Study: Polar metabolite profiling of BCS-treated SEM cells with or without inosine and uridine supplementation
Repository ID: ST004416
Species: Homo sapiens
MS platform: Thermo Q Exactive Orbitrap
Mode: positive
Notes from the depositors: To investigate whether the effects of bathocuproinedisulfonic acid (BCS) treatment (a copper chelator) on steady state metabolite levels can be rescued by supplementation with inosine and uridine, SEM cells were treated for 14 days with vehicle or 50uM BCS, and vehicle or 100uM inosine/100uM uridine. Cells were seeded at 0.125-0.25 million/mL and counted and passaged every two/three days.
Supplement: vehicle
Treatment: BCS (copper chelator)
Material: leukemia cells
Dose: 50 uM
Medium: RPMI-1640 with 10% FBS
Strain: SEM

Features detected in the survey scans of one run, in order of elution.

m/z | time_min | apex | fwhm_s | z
85.028 | 4.34 | 9.7e4 | 23 | -
308.097 | 4.36 | 1.0e5 | 5 | -
562.342 | 4.36 | 1.0e5 | 17 | -
156.138 | 4.36 | 7.9e4 | 10 | -
414.232 | 4.38 | 5.8e5 | 16 | 1
84.508 | 4.38 | 1.7e5 | 14 | -
782.472 | 4.38 | 1.2e5 | 18 | -
433.329 | 4.38 | 1.0e5 | 25 | -
397.981 | 4.38 | 7.4e4 | 9 | -
280.162 | 4.38 | 6.9e4 | 14 | -
716.434 | 4.40 | 1.9e5 | 13 | -
144.175 | 4.40 | 1.7e5 | 17 | -
738.948 | 4.40 | 1.6e5 | 22 | -
131.081 | 4.40 | 1.3e5 | 15 | -
72.044 | 4.40 | 6.5e4 | 18 | -
174.095 | 4.42 | 2.1e5 | 17 | -
124.039 | 4.42 | 1.3e5 | 24 | -
103.039 | 4.42 | 1.2e5 | 28 | -
242.284 | 4.42 | 8.8e4 | 8 | -
86.098 | 4.42 | 7.6e4 | 8 | -
337.031 | 4.42 | 7.3e4 | 11 | -
413.781 | 4.44 | 7.8e5 | 37 | 1
544.033 | 4.44 | 6.2e5 | 28 | 1
103.500 | 4.44 | 4.4e5 | 80 | -
255.043 | 4.44 | 3.2e5 | 5 | -
414.985 | 4.44 | 2.8e5 | 44 | -
149.064 | 4.44 | 2.4e5 | 23 | -
350.985 | 4.44 | 2.3e5 | 48 | -
810.039 | 4.44 | 1.6e5 | 52 | -
570.458 | 4.44 | 1.5e5 | 18 | -
173.128 | 4.44 | 1.5e5 | 49 | -
780.457 | 4.44 | 1.4e5 | 32 | -
760.961 | 4.44 | 1.2e5 | 20 | -
800.614 | 4.44 | 1.2e5 | 20 | -
652.411 | 4.44 | 1.1e5 | 14 | -
367.004 | 4.44 | 1.0e5 | 16 | -
824.484 | 4.44 | 9.5e4 | 10 | -
176.118 | 4.44 | 8.9e4 | 11 | -
216.087 | 4.44 | 8.6e4 | 17 | -
220.081 | 4.44 | 6.8e4 | 17 | -
141.123 | 4.44 | 6.7e4 | 28 | -
417.997 | 4.46 | 5.0e5 | 72 | -
648.379 | 4.46 | 2.2e5 | 17 | 1
845.438 | 4.46 | 1.7e5 | 8 | -
170.045 | 4.46 | 1.4e5 | 16 | -
369.351 | 4.46 | 1.2e5 | 22 | -
209.092 | 4.46 | 1.1e5 | 23 | -
87.623 | 4.46 | 9.6e4 | 6 | -
278.086 | 4.46 | 9.3e4 | 13 | -
522.086 | 4.46 | 9.1e4 | 13 | -
693.407 | 4.46 | 8.2e4 | 10 | -
147.092 | 4.46 | 8.0e4 | 15 | -
126.055 | 4.46 | 7.8e4 | 29 | -
121.069 | 4.48 | 9.7e4 | 20 | -
328.110 | 4.48 | 7.8e4 | 8 | -
722.507 | 4.48 | 7.3e4 | 10 | -
144.065 | 4.49 | 1.8e5 | 78 | -
672.910 | 4.49 | 1.4e5 | 18 | -
415.230 | 4.49 | 1.1e5 | 22 | -
160.043 | 4.49 | 1.1e5 | 11 | -
216.196 | 4.49 | 9.4e4 | 10 | -
193.090 | 4.51 | 3.2e5 | 29 | -
142.050 | 4.51 | 2.6e5 | 18 | -
71.939 | 4.51 | 1.7e5 | 10 | -
178.159 | 4.51 | 1.6e5 | 94 | -
154.050 | 4.51 | 9.5e4 | 14 | -
136.039 | 4.51 | 9.1e4 | 31 | -
291.252 | 4.51 | 7.5e4 | 8 | -
419.001 | 4.51 | 6.9e4 | 6 | -
125.090 | 4.51 | 6.4e4 | 16 | -
241.170 | 4.51 | 6.1e4 | 14 | -
158.190 | 4.53 | 2.0e5 | 40 | -
606.871 | 4.53 | 1.1e5 | 8 | -
234.097 | 4.53 | 1.0e5 | 14 | -
368.264 | 4.53 | 8.1e4 | 10 | -
813.974 | 4.55 | 6.5e5 | 83 | 1
89.995 | 4.55 | 3.5e5 | 25 | -
380.964 | 4.55 | 3.3e5 | 52 | -
180.146 | 4.55 | 9.5e4 | 34 | -
362.973 | 4.55 | 9.1e4 | 37 | -
430.001 | 4.57 | 2.4e5 | 71 | -
132.097 | 4.57 | 1.5e5 | 14 | -
413.919 | 4.57 | 1.3e5 | 14 | -
150.104 | 4.57 | 1.2e5 | 8 | -
118.082 | 4.57 | 1.2e5 | 5 | -
133.099 | 4.57 | 1.1e5 | 34 | -
403.119 | 4.57 | 6.9e4 | 11 | -
395.994 | 4.59 | 1.5e5 | 45 | -
310.310 | 4.59 | 1.3e5 | 41 | -
86.060 | 4.59 | 7.2e4 | 10 | -
763.490 | 4.61 | 1.4e5 | 10 | 2
213.160 | 4.61 | 9.0e4 | 41 | -
103.751 | 4.61 | 8.5e4 | 46 | -
290.240 | 4.61 | 8.5e4 | 14 | -
447.347 | 4.61 | 8.2e4 | 10 | -
418.008 | 4.63 | 4.9e5 | 68 | -
134.106 | 4.63 | 1.3e5 | 44 | -
415.238 | 4.63 | 1.0e5 | 10 | -
472.274 | 4.63 | 1.0e5 | 11 | -
769.588 | 4.63 | 8.3e4 | 11 | -
256.227 | 4.63 | 5.1e4 | 6 | -
157.170 | 4.65 | 2.0e5 | 51 | -
266.088 | 4.65 | 1.8e5 | 21 | -
147.080 | 4.65 | 9.0e4 | 13 | -
675.438 | 4.65 | 8.8e4 | 9 | -
355.064 | 4.65 | 7.8e4 | 9 | -
785.503 | 4.67 | 1.4e5 | 14 | -
146.081 | 4.67 | 1.3e5 | 23 | -
171.076 | 4.67 | 7.5e4 | 14 | -
414.221 | 4.69 | 3.5e5 | 24 | -
118.082 | 4.69 | 1.7e5 | 9 | -
129.066 | 4.69 | 1.2e5 | 11 | -
760.961 | 4.69 | 9.7e4 | 10 | -
142.123 | 4.69 | 7.6e4 | 16 | -
413.775 | 4.71 | 5.1e5 | 21 | -
71.939 | 4.71 | 1.6e5 | 11 | -
415.978 | 4.71 | 1.5e5 | 17 | -
808.018 | 4.71 | 9.8e4 | 8 | -
752.515 | 4.71 | 8.0e4 | 16 | -
376.260 | 4.71 | 7.9e4 | 13 | -
414.235 | 4.72 | 5.1e5 | 14 | -
810.055 | 4.72 | 2.0e5 | 52 | -
414.058 | 4.72 | 1.9e5 | 9 | -
444.033 | 4.72 | 1.5e5 | 18 | -
397.981 | 4.72 | 9.4e4 | 10 | -
217.118 | 4.72 | 8.0e4 | 21 | -
786.005 | 4.72 | 7.7e4 | 14 | -
118.065 | 4.72 | 7.0e4 | 6 | -
392.119 | 4.74 | 8.6e4 | 9 | -
760.460 | 4.76 | 1.1e5 | 22 | -
413.789 | 4.78 | 3.1e5 | 10 | -
118.083 | 4.78 | 2.0e5 | 9 | -
108.044 | 4.78 | 2.0e5 | 26 | -
562.343 | 4.78 | 1.2e5 | 20 | -
118.121 | 4.78 | 1.2e5 | 8 | -
459.069 | 4.78 | 1.1e5 | 9 | -
368.264 | 4.78 | 1.0e5 | 8 | -
413.928 | 4.78 | 8.4e4 | 8 | -
118.053 | 4.78 | 8.4e4 | 9 | -
228.232 | 4.78 | 7.3e4 | 6 | -
535.092 | 4.80 | 3.4e5 | 43 | -
398.976 | 4.80 | 1.3e5 | 9 | -
533.388 | 4.80 | 1.1e5 | 10 | -
577.413 | 4.80 | 1.0e5 | 12 | -
111.055 | 4.80 | 8.1e4 | 9 | -
231.097 | 4.82 | 5.8e5 | 20 | -
431.093 | 4.82 | 3.7e5 | 13 | -
91.107 | 4.82 | 1.9e5 | 16 | -
275.076 | 4.82 | 1.5e5 | 9 | -
260.076 | 4.82 | 1.4e5 | 28 | -
230.066 | 4.82 | 1.2e5 | 57 | -
138.122 | 4.82 | 1.2e5 | 14 | -
492.985 | 4.82 | 1.0e5 | 44 | -
796.582 | 4.82 | 9.6e4 | 29 | -
173.132 | 4.82 | 8.3e4 | 6 | -
162.076 | 4.84 | 4.5e5 | 17 | -
301.048 | 4.84 | 3.8e5 | 13 | -
228.098 | 4.84 | 1.8e5 | 12 | -
287.087 | 4.84 | 1.8e5 | 23 | -
227.102 | 4.84 | 1.5e5 | 7 | -
188.055 | 4.84 | 1.4e5 | 35 | -
203.055 | 4.84 | 1.1e5 | 12 | -
198.087 | 4.84 | 9.8e4 | 16 | -
194.085 | 4.84 | 9.2e4 | 12 | -
730.537 | 4.84 | 6.8e4 | 9 | -
138.116 | 4.86 | 6.3e5 | 48 | -
289.091 | 4.86 | 4.3e5 | 16 | -
309.227 | 4.86 | 3.2e5 | 177 | -
131.081 | 4.86 | 2.8e5 | 35 | -
604.353 | 4.86 | 2.2e5 | 13 | -
560.046 | 4.86 | 1.8e5 | 18 | -
164.092 | 4.86 | 1.6e5 | 24 | -
328.160 | 4.86 | 1.6e5 | 13 | -
606.871 | 4.86 | 1.5e5 | 10 | -
322.295 | 4.86 | 1.3e5 | 66 | -
213.087 | 4.86 | 1.2e5 | 70 | -
447.346 | 4.86 | 1.0e5 | 33 | -
154.050 | 4.86 | 8.7e4 | 48 | -
652.411 | 4.86 | 8.4e4 | 9 | -
368.425 | 4.86 | 7.9e4 | 7 | -
289.072 | 4.88 | 2.3e5 | 18 | -
584.356 | 4.88 | 1.9e5 | 13 | -
118.090 | 4.88 | 1.8e5 | 33 | -
190.107 | 4.88 | 1.4e5 | 38 | -
112.050 | 4.88 | 1.4e5 | 14 | -
795.607 | 4.88 | 1.3e5 | 52 | -
118.052 | 4.88 | 1.3e5 | 23 | -
158.045 | 4.88 | 1.2e5 | 21 | -
672.910 | 4.88 | 1.2e5 | 18 | -
800.614 | 4.88 | 1.1e5 | 69 | -
780.587 | 4.88 | 1.1e5 | 43 | -
236.149 | 4.88 | 9.5e4 | 27 | -
132.061 | 4.88 | 9.4e4 | 18 | -
139.075 | 4.88 | 8.6e4 | 15 | -
127.039 | 4.90 | 3.8e5 | 15 | -
343.295 | 4.90 | 3.2e5 | 14 | -
283.038 | 4.90 | 3.1e5 | 25 | -
123.092 | 4.90 | 3.0e5 | 15 | -
167.081 | 4.90 | 2.9e5 | 36 | -
516.301 | 4.90 | 1.8e5 | 13 | -
